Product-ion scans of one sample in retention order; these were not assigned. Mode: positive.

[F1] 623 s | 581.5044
mz,intensity
127.0944,5
342.2479,4
438.4099,7
442.4026,7
456.2532,5
456.3036,4
456.4189,62
457.4234,21
458.4222,5
464.2470,5
515.3657,5
517.0524,7
563.4996,7
564.5055,10
565.5543,5
578.3535,5
579.4896,5
581.5032,100

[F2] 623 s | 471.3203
mz,intensity
82.9435,52
86.0959,98
95.0881,62
115.1097,57
145.0969,69
181.1178,52
226.0765,62
237.0135,43
294.7884,64
318.9518,52
333.1927,62
413.1761,50
414.1663,43
428.2666,43
468.5435,100
469.1933,45
469.2603,57
469.4105,52

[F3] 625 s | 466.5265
mz,intensity
113.1329,4
151.1502,5
162.9974,4
242.2864,7
255.0597,3
294.9362,3
343.1911,3
418.7220,4
421.3501,4
426.2849,6
427.9752,4
429.9684,4
437.2418,3
457.8075,4
464.1764,3
464.2162,4
464.5206,8
466.5333,100

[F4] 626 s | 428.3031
mz,intensity
90.9740,25
126.0295,33
248.1996,33
303.1365,18
325.1228,25
360.9873,38
361.2039,22
406.1391,27
423.3322,16
426.2295,42
428.3052,100

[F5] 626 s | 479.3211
mz,intensity
98.9846,9
104.9901,5
217.8992,5
278.8174,7
281.0366,9
283.1686,7
310.1001,6
336.2187,6
343.2268,6
346.7904,6
348.9975,7
400.7905,8
417.2176,7
419.2383,7
420.2126,5
464.3632,8
476.3278,8
479.3230,100

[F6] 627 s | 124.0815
mz,intensity
100.9456,5
105.9548,4
124.0851,100

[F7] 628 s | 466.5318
mz,intensity
81.0687,7
107.0926,9
113.0914,8
239.1453,5
267.1360,7
331.0265,5
399.2507,5
400.9740,7
405.8372,5
421.3516,9
422.9470,7
452.3643,6
466.5336,100

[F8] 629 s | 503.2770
mz,intensity
149.0924,5
167.1413,4
326.9734,4
399.2031,4
399.2386,6
400.2734,3
415.2281,3
416.3233,3
440.3712,4
447.2762,5
454.3168,3
457.2729,7
459.2579,4
459.9108,4
501.2605,4
501.3427,8
501.3787,17
503.2844,100

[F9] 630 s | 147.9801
mz,intensity
123.9622,100
133.9578,58
134.9614,4

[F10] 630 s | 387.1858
mz,intensity
258.9475,14
283.1490,23
286.9846,20
296.1843,14
318.9891,12
319.2263,15
341.1870,33
341.9106,14
342.1998,16
348.3600,22
384.2767,15
385.2569,100

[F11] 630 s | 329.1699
mz,intensity
190.9634,34
304.1190,43
327.2473,100

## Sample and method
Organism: Homo sapiens
Instrument: maXis impact HD
Material: stool (fecal swab)
Method: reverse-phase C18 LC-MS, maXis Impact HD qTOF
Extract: 90% ethanol-water
Data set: American Gut Phase 1 - Metabolomics
